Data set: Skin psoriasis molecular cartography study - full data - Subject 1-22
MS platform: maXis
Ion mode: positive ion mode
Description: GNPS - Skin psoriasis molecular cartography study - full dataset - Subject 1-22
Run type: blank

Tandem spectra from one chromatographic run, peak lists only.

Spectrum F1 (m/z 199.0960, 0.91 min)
85.046 (I=9) 105.034 (I=10) 113.059 (I=9) 114.051 (I=9) 123.117 (I=9) 127.038 (I=10) 139.071 (I=10) 140.044 (I=10) 141.080 (I=10) 153.052 (I=15)
156.043 (I=11) 163.061 (I=15) 180.085 (I=15) 181.084 (I=25) 181.123 (I=10) 183.070 (I=16) 183.101 (I=17) 199.094 (I=100)

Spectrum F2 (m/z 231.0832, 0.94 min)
97.066 (I=8) 106.075 (I=7) 125.060 (I=5) 127.074 (I=4) 153.095 (I=8) 167.074 (I=4) 172.101 (I=4) 173.081 (I=11) 184.070 (I=4) 195.104 (I=12)
203.139 (I=7) 208.102 (I=5) 213.023 (I=7) 213.076 (I=5) 213.149 (I=5) 215.091 (I=8) 225.048 (I=5) 231.085 (I=100)

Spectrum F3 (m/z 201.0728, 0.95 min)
101.059 (I=11) 124.084 (I=10) 145.046 (I=13) 149.058 (I=20) 162.082 (I=20) 164.068 (I=12) 165.053 (I=10) 165.091 (I=12) 167.071 (I=22) 167.103 (I=12)
182.090 (I=13) 183.103 (I=18) 183.141 (I=13) 184.001 (I=11) 184.024 (I=10) 184.066 (I=20) 185.085 (I=19) 201.073 (I=100)

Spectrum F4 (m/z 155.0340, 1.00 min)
90.947 (I=12) 95.050 (I=20) 97.063 (I=25) 109.063 (I=58) 111.046 (I=65) 119.087 (I=16) 127.114 (I=14) 128.124 (I=16) 131.977 (I=15) 137.040 (I=27)
137.064 (I=28) 137.096 (I=19) 137.115 (I=19) 138.023 (I=9) 147.027 (I=11) 155.036 (I=100)

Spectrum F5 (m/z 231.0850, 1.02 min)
101.942 (I=5) 112.106 (I=4) 135.083 (I=5) 141.054 (I=3) 146.078 (I=3) 171.056 (I=6) 173.041 (I=4) 179.070 (I=5) 188.101 (I=5) 195.066 (I=4)
195.106 (I=4) 212.099 (I=4) 213.164 (I=4) 215.021 (I=4) 215.048 (I=3) 215.150 (I=4) 220.088 (I=5) 231.085 (I=100)

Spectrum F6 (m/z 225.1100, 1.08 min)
99.055 (I=12) 103.077 (I=9) 105.032 (I=8) 107.085 (I=9) 114.093 (I=7) 117.090 (I=8) 119.082 (I=11) 131.070 (I=11) 150.050 (I=9) 179.067 (I=8)
183.108 (I=13) 191.089 (I=8) 205.034 (I=8) 207.028 (I=11) 207.135 (I=16) 209.163 (I=7) 211.097 (I=6) 225.108 (I=100)

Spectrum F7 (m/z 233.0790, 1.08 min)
86.060 (I=11) 109.101 (I=9) 146.055 (I=12) 153.094 (I=8) 155.068 (I=14) 164.023 (I=10) 179.068 (I=9) 181.127 (I=11) 182.091 (I=12) 197.150 (I=9)
199.000 (I=9) 199.103 (I=13) 213.977 (I=12) 214.076 (I=9) 215.127 (I=16) 215.169 (I=11) 217.101 (I=11) 233.075 (I=100)

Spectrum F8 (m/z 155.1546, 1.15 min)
95.049 (I=10) 95.091 (I=2) 97.065 (I=4) 108.089 (I=4) 115.039 (I=3) 128.120 (I=3) 135.946 (I=3) 136.959 (I=3) 137.031 (I=2) 137.060 (I=2)
155.155 (I=100)

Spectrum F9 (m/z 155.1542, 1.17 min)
95.051 (I=8) 95.082 (I=3) 97.067 (I=11) 97.112 (I=1) 109.066 (I=9) 109.104 (I=3) 111.080 (I=4) 113.094 (I=4) 128.071 (I=3) 128.120 (I=6)
129.094 (I=4) 136.952 (I=3) 137.055 (I=3) 137.096 (I=4) 139.071 (I=2) 140.046 (I=3) 155.155 (I=100)

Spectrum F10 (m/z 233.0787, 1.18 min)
101.057 (I=14) 109.067 (I=10) 115.061 (I=11) 117.053 (I=8) 127.072 (I=9) 146.077 (I=9) 179.059 (I=9) 179.944 (I=13) 187.033 (I=9) 196.085 (I=8)
197.079 (I=9) 197.120 (I=9) 199.094 (I=24) 214.097 (I=11) 215.056 (I=17) 215.092 (I=31) 225.048 (I=9) 233.080 (I=100)

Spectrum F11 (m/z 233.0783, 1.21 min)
101.059 (I=6) 107.082 (I=7) 109.074 (I=5) 121.963 (I=6) 144.105 (I=8) 144.980 (I=6) 146.058 (I=10) 153.092 (I=6) 179.105 (I=9) 199.097 (I=10)
214.115 (I=8) 215.039 (I=5) 215.125 (I=7) 216.053 (I=5) 216.139 (I=15) 217.109 (I=7) 222.945 (I=9) 233.079 (I=100)

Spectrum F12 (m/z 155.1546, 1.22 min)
79.053 (I=2) 84.042 (I=3) 85.064 (I=2) 93.068 (I=3) 95.087 (I=6) 111.043 (I=3) 111.081 (I=3) 113.062 (I=3) 113.076 (I=2) 127.041 (I=3)
127.074 (I=3) 136.952 (I=5) 137.067 (I=4) 137.095 (I=3) 138.992 (I=3) 139.079 (I=3) 143.057 (I=2) 155.155 (I=100)

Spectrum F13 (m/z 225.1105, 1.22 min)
91.054 (I=10) 109.074 (I=16) 114.084 (I=13) 114.110 (I=13) 121.051 (I=19) 127.116 (I=13) 143.107 (I=10) 151.022 (I=17) 167.071 (I=10) 171.093 (I=11)
184.102 (I=12) 197.080 (I=15) 207.082 (I=12) 207.132 (I=10) 207.982 (I=12) 208.064 (I=11) 209.116 (I=10) 225.109 (I=100)

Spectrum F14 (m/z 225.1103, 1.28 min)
96.080 (I=14) 114.087 (I=25) 119.087 (I=17) 123.084 (I=10) 137.065 (I=10) 141.087 (I=9) 143.105 (I=9) 145.105 (I=10) 155.084 (I=8) 162.132 (I=7)
190.987 (I=7) 191.110 (I=8) 194.943 (I=8) 207.093 (I=7) 209.093 (I=11) 209.142 (I=8) 209.165 (I=9) 225.112 (I=100)

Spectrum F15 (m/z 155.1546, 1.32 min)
84.962 (I=4) 85.066 (I=4) 87.007 (I=5) 93.072 (I=4) 95.051 (I=8) 97.065 (I=3) 99.043 (I=5) 108.041 (I=4) 109.063 (I=6) 111.040 (I=4)
111.081 (I=3) 113.965 (I=6) 127.076 (I=3) 129.047 (I=4) 136.953 (I=7) 137.021 (I=3) 137.054 (I=6) 155.155 (I=100)

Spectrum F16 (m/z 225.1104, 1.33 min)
113.056 (I=8) 114.089 (I=7) 118.056 (I=8) 120.076 (I=7) 127.119 (I=9) 155.104 (I=9) 161.055 (I=7) 161.127 (I=8) 164.059 (I=8) 179.084 (I=12)
185.077 (I=7) 191.104 (I=7) 191.153 (I=8) 192.246 (I=7) 207.070 (I=7) 207.084 (I=7) 207.111 (I=8) 225.109 (I=100)

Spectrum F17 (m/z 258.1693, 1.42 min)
96.913 (I=11) 115.072 (I=14) 123.119 (I=36) 124.050 (I=19) 137.100 (I=12) 143.102 (I=16) 153.085 (I=13) 169.083 (I=14) 173.112 (I=10) 183.105 (I=10)
193.085 (I=11) 207.100 (I=12) 217.071 (I=18) 222.088 (I=19) 225.148 (I=12) 227.088 (I=14) 227.172 (I=11) 258.171 (I=100)

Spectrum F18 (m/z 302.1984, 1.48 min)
102.092 (I=11) 114.093 (I=7) 123.112 (I=6) 133.082 (I=7) 137.056 (I=8) 137.099 (I=9) 147.048 (I=10) 176.921 (I=9) 195.094 (I=10) 229.077 (I=8)
233.116 (I=7) 245.077 (I=7) 245.101 (I=8) 262.987 (I=8) 269.147 (I=8) 283.175 (I=7) 300.150 (I=9) 302.196 (I=100)

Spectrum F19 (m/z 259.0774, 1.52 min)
130.098 (I=7) 133.069 (I=7) 137.078 (I=7) 143.071 (I=7) 143.110 (I=7) 162.075 (I=8) 163.115 (I=9) 170.119 (I=8) 176.983 (I=8) 181.089 (I=8)
199.090 (I=9) 200.128 (I=7) 224.064 (I=7) 225.115 (I=6) 225.143 (I=8) 243.126 (I=6) 257.148 (I=8) 259.078 (I=100)

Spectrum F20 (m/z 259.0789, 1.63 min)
125.059 (I=3) 131.044 (I=3) 136.071 (I=4) 143.073 (I=3) 169.138 (I=2) 174.093 (I=3) 179.075 (I=5) 181.083 (I=3) 199.108 (I=3) 207.098 (I=3)
215.060 (I=4) 222.115 (I=4) 223.137 (I=3) 241.076 (I=3) 241.107 (I=4) 242.030 (I=3) 243.088 (I=4) 259.080 (I=100)

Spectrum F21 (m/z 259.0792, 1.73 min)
115.077 (I=6) 123.079 (I=10) 123.114 (I=9) 149.054 (I=6) 153.095 (I=6) 154.087 (I=11) 158.092 (I=6) 163.115 (I=7) 183.099 (I=6) 187.057 (I=7)
194.046 (I=7) 207.134 (I=8) 223.134 (I=8) 225.108 (I=9) 240.124 (I=12) 243.059 (I=6) 243.119 (I=6) 259.078 (I=100)

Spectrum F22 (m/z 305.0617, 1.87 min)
105.082 (I=12) 122.103 (I=13) 137.058 (I=52) 139.036 (I=20) 145.049 (I=32) 160.992 (I=9) 175.057 (I=10) 209.052 (I=16) 221.082 (I=12) 225.081 (I=10)
231.081 (I=10) 242.030 (I=13) 286.120 (I=16) 289.082 (I=11) 289.144 (I=10) 301.115 (I=11) 303.104 (I=54) 305.062 (I=100)

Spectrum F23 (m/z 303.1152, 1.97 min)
123.046 (I=3) 123.081 (I=5) 137.059 (I=100) 138.065 (I=6) 139.041 (I=8) 139.069 (I=4) 155.109 (I=4) 159.030 (I=4) 181.065 (I=5) 184.106 (I=3)
208.104 (I=3) 234.124 (I=4) 237.112 (I=3) 249.125 (I=6) 257.075 (I=3) 285.127 (I=5) 285.284 (I=3) 301.178 (I=3)

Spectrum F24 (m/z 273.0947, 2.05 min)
97.066 (I=6) 107.048 (I=7) 163.109 (I=4) 188.170 (I=5) 197.079 (I=5) 211.076 (I=4) 215.089 (I=7) 223.070 (I=5) 225.159 (I=4) 237.074 (I=4)
237.112 (I=4) 239.090 (I=6) 252.101 (I=5) 254.262 (I=5) 255.228 (I=4) 256.119 (I=5) 271.111 (I=5) 273.095 (I=100)

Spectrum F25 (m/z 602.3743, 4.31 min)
99.083 (I=3) 103.040 (I=13) 115.077 (I=3) 117.091 (I=8) 133.085 (I=5) 157.121 (I=6) 163.112 (I=3) 175.133 (I=10) 191.092 (I=3) 233.175 (I=6)
235.116 (I=3) 239.151 (I=3) 275.109 (I=7) 291.216 (I=4) 429.233 (I=8) 585.357 (I=3) 587.399 (I=6) 602.374 (I=100)

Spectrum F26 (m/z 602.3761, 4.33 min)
101.096 (I=11) 103.040 (I=41) 117.091 (I=90) 133.086 (I=16) 175.132 (I=90) 176.136 (I=13) 233.174 (I=44) 253.130 (I=17) 275.110 (I=16) 291.213 (I=14)
349.258 (I=12) 363.207 (I=11) 365.140 (I=11) 365.192 (I=9) 369.208 (I=20) 427.254 (I=16) 569.341 (I=9) 602.373 (I=100)

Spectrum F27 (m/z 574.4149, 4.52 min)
99.080 (I=5) 103.039 (I=10) 115.074 (I=3) 117.091 (I=7) 133.084 (I=4) 157.122 (I=20) 175.130 (I=6) 215.163 (I=4) 233.177 (I=5) 341.180 (I=8)
381.218 (I=3) 399.224 (I=5) 519.315 (I=10) 555.338 (I=4) 557.390 (I=8) 558.398 (I=3) 572.365 (I=100) 574.413 (I=17)

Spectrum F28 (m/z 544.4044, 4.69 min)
99.081 (I=3) 103.075 (I=5) 117.091 (I=28) 125.095 (I=3) 131.072 (I=4) 161.117 (I=7) 175.133 (I=24) 219.161 (I=5) 233.175 (I=13) 291.212 (I=5)
335.242 (I=3) 349.259 (I=5) 469.336 (I=4) 511.325 (I=4) 527.380 (I=61) 528.381 (I=22) 529.385 (I=4) 544.406 (I=100)

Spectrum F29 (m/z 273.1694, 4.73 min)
93.068 (I=5) 107.087 (I=5) 111.044 (I=8) 135.118 (I=5) 151.147 (I=4) 153.128 (I=13) 163.112 (I=18) 181.122 (I=31) 191.106 (I=29) 193.161 (I=4)
195.137 (I=22) 209.118 (I=24) 227.127 (I=100) 228.130 (I=15) 245.137 (I=4) 255.158 (I=86) 256.161 (I=14) 273.166 (I=61)

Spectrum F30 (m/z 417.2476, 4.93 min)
117.093 (I=4) 137.094 (I=3) 189.112 (I=3) 193.122 (I=3) 211.132 (I=12) 227.128 (I=7) 229.142 (I=3) 245.138 (I=4) 289.133 (I=2) 325.203 (I=2)
359.238 (I=15) 360.245 (I=2) 373.225 (I=2) 381.234 (I=2) 398.264 (I=2) 399.236 (I=9) 415.265 (I=55) 417.245 (I=100)

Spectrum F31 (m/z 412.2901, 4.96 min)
99.043 (I=15) 103.039 (I=30) 115.111 (I=57) 117.061 (I=15) 117.092 (I=30) 145.121 (I=16) 157.122 (I=36) 173.155 (I=100) 209.117 (I=39) 263.146 (I=14)
361.237 (I=15) 377.272 (I=14) 379.249 (I=59) 393.284 (I=48) 394.287 (I=24) 395.266 (I=72) 397.260 (I=18) 412.290 (I=42)

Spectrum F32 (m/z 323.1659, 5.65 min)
133.065 (I=10) 136.050 (I=5) 147.081 (I=7) 161.062 (I=4) 176.081 (I=25) 177.088 (I=10) 179.106 (I=5) 185.095 (I=7) 195.101 (I=5) 219.138 (I=5)
243.101 (I=5) 253.186 (I=5) 259.169 (I=18) 304.196 (I=4) 305.177 (I=6) 321.204 (I=19) 321.240 (I=13) 323.165 (I=100)

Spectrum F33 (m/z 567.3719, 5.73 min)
99.081 (I=42) 101.096 (I=8) 103.038 (I=8) 115.075 (I=10) 117.055 (I=6) 117.091 (I=14) 133.085 (I=6) 157.122 (I=100) 158.125 (I=14) 175.131 (I=14)
215.164 (I=30) 216.170 (I=4) 233.174 (I=10) 273.203 (I=7) 277.168 (I=4) 295.108 (I=6) 565.293 (I=4) 565.370 (I=5)

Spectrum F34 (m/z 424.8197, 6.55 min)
81.031 (I=5) 99.079 (I=7) 115.075 (I=7) 117.091 (I=100) 118.094 (I=7) 131.070 (I=9) 135.102 (I=5) 157.122 (I=9) 175.134 (I=61) 176.136 (I=5)
204.155 (I=6) 233.176 (I=34) 234.180 (I=4) 251.185 (I=4) 291.216 (I=11) 309.229 (I=4) 349.262 (I=6) 407.303 (I=7)

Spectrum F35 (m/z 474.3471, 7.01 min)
99.081 (I=3) 101.096 (I=5) 115.076 (I=10) 117.091 (I=100) 118.094 (I=5) 135.102 (I=5) 146.111 (I=4) 157.123 (I=4) 159.138 (I=3) 175.133 (I=61)
176.137 (I=7) 204.152 (I=6) 233.175 (I=34) 234.177 (I=6) 291.218 (I=10) 349.259 (I=4) 367.266 (I=4) 407.297 (I=3)

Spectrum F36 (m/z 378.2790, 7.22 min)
89.058 (I=7) 99.081 (I=18) 99.117 (I=3) 100.083 (I=4) 101.097 (I=10) 115.076 (I=19) 117.091 (I=100) 118.093 (I=10) 133.085 (I=8) 157.121 (I=20)
173.117 (I=5) 175.132 (I=64) 176.134 (I=10) 195.123 (I=18) 233.175 (I=30) 251.190 (I=4) 291.217 (I=8) 309.226 (I=8)

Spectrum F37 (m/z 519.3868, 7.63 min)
99.080 (I=80) 101.096 (I=14) 115.075 (I=41) 117.091 (I=45) 131.071 (I=16) 133.088 (I=21) 147.063 (I=8) 157.123 (I=100) 158.124 (I=15) 175.134 (I=32)
191.129 (I=11) 215.165 (I=31) 233.176 (I=42) 234.181 (I=9) 267.189 (I=13) 291.218 (I=20) 349.262 (I=14) 407.295 (I=10)

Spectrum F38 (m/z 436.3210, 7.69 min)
81.070 (I=3) 97.065 (I=4) 99.081 (I=31) 101.095 (I=7) 115.076 (I=18) 117.091 (I=100) 118.094 (I=6) 135.101 (I=4) 157.123 (I=37) 158.125 (I=3)
175.133 (I=67) 176.133 (I=9) 233.175 (I=39) 234.178 (I=4) 251.189 (I=4) 291.216 (I=11) 309.227 (I=4) 349.260 (I=7)

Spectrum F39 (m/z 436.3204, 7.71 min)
81.069 (I=4) 99.080 (I=45) 100.083 (I=3) 101.097 (I=7) 115.076 (I=22) 117.091 (I=100) 118.093 (I=8) 135.101 (I=4) 157.122 (I=34) 158.125 (I=6)
175.132 (I=67) 176.136 (I=6) 233.174 (I=36) 234.179 (I=9) 291.216 (I=14) 349.255 (I=3) 367.268 (I=4) 407.302 (I=4)

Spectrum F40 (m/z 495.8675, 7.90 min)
81.031 (I=8) 99.080 (I=59) 101.096 (I=6) 103.074 (I=9) 115.075 (I=21) 117.091 (I=60) 118.095 (I=5) 157.122 (I=100) 158.125 (I=9) 175.133 (I=55)
215.165 (I=23) 216.168 (I=6) 233.175 (I=33) 237.172 (I=6) 273.206 (I=8) 291.217 (I=17) 349.258 (I=11) 407.297 (I=8)
